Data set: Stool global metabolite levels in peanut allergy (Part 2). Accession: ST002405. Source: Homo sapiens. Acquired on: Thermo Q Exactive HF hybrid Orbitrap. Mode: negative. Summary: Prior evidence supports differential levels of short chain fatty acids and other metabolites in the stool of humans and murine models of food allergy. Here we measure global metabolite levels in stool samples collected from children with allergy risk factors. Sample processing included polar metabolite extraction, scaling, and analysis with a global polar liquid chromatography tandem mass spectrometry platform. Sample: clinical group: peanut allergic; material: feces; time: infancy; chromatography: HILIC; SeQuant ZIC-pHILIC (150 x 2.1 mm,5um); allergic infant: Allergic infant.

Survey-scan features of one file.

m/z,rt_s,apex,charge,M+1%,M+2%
185.0450,338,8.8e4,-,-,-
145.0501,339,1.0e5,-,-,-
205.0694,339,5.8e4,-,-,-
173.0450,341,2.1e5,-,-,-
258.0441,341,1.2e5,-,-,-
162.0224,341,5.9e4,-,-,-
91.0390,341,4.7e4,-,-,-
89.0085,341,4.6e4,-,-,-
168.0130,341,4.3e4,-,-,-
179.0345,342,9.7e4,-,-,-
222.0438,342,7.3e4,-,-,-
125.0238,342,4.8e4,-,-,-
106.0401,342,4.8e4,-,-,-
264.0512,342,4.5e4,-,-,-
255.0886,343,2.3e5,-,-,-
211.0609,343,1.3e5,-,-,-
172.0609,343,1.3e5,-,-,-
213.0877,343,1.3e5,-,-,-
185.0451,343,1.2e5,-,-,-
195.0519,343,1.1e5,-,-,-
285.0551,343,8.3e4,-,-,-
130.0866,343,7.2e4,-,-,-
274.0933,343,7.0e4,-,-,-
239.0484,343,6.4e4,-,-,-
143.0344,343,5.5e4,-,-,-
246.1344,345,2.8e5,-,-,-
272.1503,345,2.3e5,1,13,-
236.0562,345,9.6e4,-,-,-
189.0956,345,8.0e4,-,-,-
343.0855,345,7.1e4,-,-,-
198.0706,345,5.2e4,-,-,-
161.0818,345,4.7e4,-,-,-
113.0349,345,4.7e4,-,-,-
125.0349,347,1.2e5,-,-,-
121.0287,347,1.1e5,-,-,-
179.0345,348,1.0e5,-,-,-
162.0484,348,5.3e4,-,-,-
112.0163,348,5.3e4,-,-,-
195.0896,348,4.9e4,-,-,-
74.9896,350,5.0e4,-,-,-
228.0875,350,4.9e4,-,-,-
138.0191,350,4.6e4,-,-,-
182.0926,350,4.4e4,-,-,-
111.0400,351,2.3e5,-,-,-
214.0717,351,2.3e5,1,15,-
87.0586,351,1.7e5,-,-,-
115.0392,351,1.6e5,-,-,-
143.1073,351,1.5e5,-,-,-
115.0756,351,1.1e5,-,-,-
417.1584,351,9.7e4,1,26,-
208.0611,351,9.1e4,-,-,-
101.0235,351,8.7e4,-,-,-
201.0399,351,7.7e4,-,-,-
239.0487,351,7.6e4,2,34,-
152.0824,351,7.5e4,-,-,-
204.0870,351,6.8e4,-,-,-
203.0556,351,6.3e4,-,-,-
162.0227,351,5.5e4,-,-,-
182.0932,351,5.3e4,-,-,-
110.9975,353,2.3e5,-,-,-
103.0198,353,2.1e5,-,-,-
153.0187,353,2.0e5,-,-,-
135.0444,353,9.9e4,-,-,-
116.0707,353,8.5e4,-,-,-
119.0165,353,8.1e4,-,-,-
151.0120,353,6.1e4,-,-,-
127.0395,353,5.8e4,-,-,-
231.0508,354,1.8e5,-,-,-
141.0550,354,6.6e4,-,-,-
94.0288,354,5.9e4,-,-,-
251.0882,354,5.2e4,-,-,-
420.1194,354,5.0e4,-,-,-
130.0502,354,4.7e4,-,-,-
207.0870,356,2.4e5,-,-,-
287.0772,356,1.6e5,1,20,-
228.0371,356,1.2e5,-,-,-
100.0394,356,8.2e4,-,-,-
243.0875,356,7.8e4,-,-,-
172.0610,356,7.4e4,-,-,-
130.0867,356,7.0e4,-,-,-
210.0404,356,6.9e4,-,-,-
166.0383,356,6.8e4,-,-,-
112.0396,356,5.7e4,-,-,-
183.0657,357,1.5e5,-,-,-
207.0767,357,5.1e4,-,-,-
285.0558,357,4.9e4,-,-,-
124.0396,357,4.6e4,-,-,-
191.0550,357,4.5e4,-,-,-
267.1163,357,4.4e4,-,-,-
293.1003,357,4.3e4,-,-,-
103.0581,358,2.0e5,-,-,-
240.0563,358,6.7e4,2,33,-
263.0774,360,1.1e5,-,-,-
256.0658,360,7.0e4,-,-,-
130.0502,360,5.9e4,-,-,-
129.0550,360,4.8e4,-,-,-
103.0578,361,2.2e5,-,-,-
152.0348,361,1.5e5,-,-,-
236.1069,361,9.2e4,-,-,-
369.1188,361,7.0e4,-,-,-
